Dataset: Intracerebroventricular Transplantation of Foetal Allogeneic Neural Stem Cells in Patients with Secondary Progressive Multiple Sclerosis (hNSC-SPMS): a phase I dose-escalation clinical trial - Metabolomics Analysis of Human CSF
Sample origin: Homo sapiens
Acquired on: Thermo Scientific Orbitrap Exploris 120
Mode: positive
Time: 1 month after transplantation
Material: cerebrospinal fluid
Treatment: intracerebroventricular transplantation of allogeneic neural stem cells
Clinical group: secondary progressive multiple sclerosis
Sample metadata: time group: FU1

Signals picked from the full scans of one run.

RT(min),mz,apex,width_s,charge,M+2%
2.23,794.5691,1.4e5,13,-,-
2.23,99.0139,1.4e5,3,-,-
2.23,190.0714,1.2e5,1,-,-
2.23,821.0846,1.1e5,3,1,-
2.23,111.5220,9.0e4,3,-,-
2.23,408.7589,5.3e4,3,-,-
2.23,190.0889,5.1e4,1,-,-
2.23,269.1723,4.5e5,1,-,-
2.23,179.1066,2.9e5,1,-,-
2.23,137.1326,1.8e5,1,-,-
2.23,305.1723,1.6e5,1,-,-
2.23,101.0711,9.8e4,5,-,-
2.23,323.1466,6.8e4,2,-,-
2.23,196.1696,5.7e4,2,-,-
2.24,809.0843,1.2e5,12,-,-
2.24,153.1274,7.2e4,5,-,-
2.24,90.0085,9.0e4,2,-,-
2.25,256.2271,3.4e5,2,-,-
2.25,278.2091,1.9e5,1,-,-
2.25,369.2611,1.9e5,1,-,-
2.25,329.2687,1.5e5,2,-,-
2.25,179.0927,6.9e4,3,-,-
2.25,411.2719,5.9e4,3,-,-
2.25,209.1900,5.6e4,1,-,-
2.25,914.1964,5.5e4,11,-,-
2.25,212.2009,4.6e5,1,-,-
2.25,126.1027,9.6e4,5,-,-
2.25,111.5220,8.5e4,3,-,-
2.25,111.0918,8.5e4,5,-,-
2.25,125.0711,7.2e4,4,-,-
2.25,112.0871,6.6e4,5,-,-
2.25,318.2404,2.5e5,1,-,-
2.25,268.2271,2.0e5,1,-,-
2.25,505.0871,1.2e5,4,1,29
2.25,163.9905,6.5e4,15,-,-
2.25,913.1981,5.8e4,4,-,-
2.26,278.2479,3.5e5,1,1,-
2.26,281.1384,1.6e5,1,-,-
2.26,327.1779,7.7e4,1,-,-
2.26,352.3211,7.5e4,2,-,-
2.26,371.3268,6.9e4,2,-,-
2.26,183.0804,3.8e5,1,-,-
2.26,269.1748,3.5e5,1,-,-
2.26,235.1329,2.0e5,1,-,-
2.26,257.1149,1.4e5,1,-,-
2.26,101.0348,5.0e4,4,-,-
2.27,141.9587,7.8e5,2,-,-
2.27,124.0871,6.5e5,3,-,-
2.27,298.0819,6.4e5,1,-,-
2.27,224.0633,6.3e5,1,-,-
2.27,288.2534,5.7e5,1,-,-
2.27,299.0618,5.5e5,1,-,-
2.27,234.1619,4.4e5,1,1,-
2.27,159.9692,2.8e5,1,-,-
2.27,281.0511,2.1e5,1,-,-
2.27,322.0777,1.8e5,1,-,-
2.27,128.1184,1.6e5,3,-,-
2.27,87.0918,1.6e5,2,-,-
2.27,817.5915,1.4e5,3,-,-
2.27,180.9898,1.4e5,2,-,-
2.27,300.0609,1.0e5,1,-,-
2.27,198.1853,8.6e4,1,-,-
2.27,163.0978,8.4e4,3,-,-
2.27,766.5734,8.3e4,1,-,-
2.27,186.9810,8.1e4,9,-,-
2.27,300.0788,7.2e4,1,-,-
2.27,301.0586,6.7e4,1,-,-
2.27,329.2299,7.8e5,1,1,-
2.27,337.0751,7.7e5,2,-,-
2.27,99.0555,6.4e5,1,-,-
2.27,83.0605,6.0e5,3,-,-
2.27,85.0762,5.9e5,2,-,-
2.27,140.0819,2.7e5,3,-,-
2.27,307.2479,1.8e5,1,-,-
2.27,123.0793,1.4e5,4,-,-
2.27,338.0739,1.3e5,2,-,-
2.27,332.1196,1.2e5,1,-,-
2.27,110.0715,1.2e5,5,-,-
2.27,339.0719,9.8e4,2,-,-
2.27,315.0931,9.2e4,1,-,-
2.27,95.0605,9.1e4,4,-,-
2.27,324.2746,8.2e4,1,-,-
2.27,122.0714,7.3e4,5,-,-
2.27,97.0762,7.0e4,4,-,-
2.27,98.0715,6.2e4,4,-,-
2.28,236.1104,7.9e5,1,-,-
2.28,367.2455,3.6e5,4,1,-
2.28,227.2006,2.1e5,2,-,-
2.28,179.1543,1.9e5,1,-,-
2.28,327.2530,1.5e5,3,1,-
2.28,252.1204,9.2e4,1,-,-
2.28,373.2562,6.4e4,2,-,-
2.28,307.1881,6.1e4,5,-,-
2.28,217.1620,5.2e4,2,-,-
2.28,345.2637,5.0e4,2,-,-
2.28,249.1825,4.2e5,1,-,-
2.28,180.0807,1.5e5,1,-,-
2.28,433.0473,1.2e5,2,-,-
2.28,798.0928,7.2e4,6,-,-
2.29,299.2581,2.3e5,1,-,-
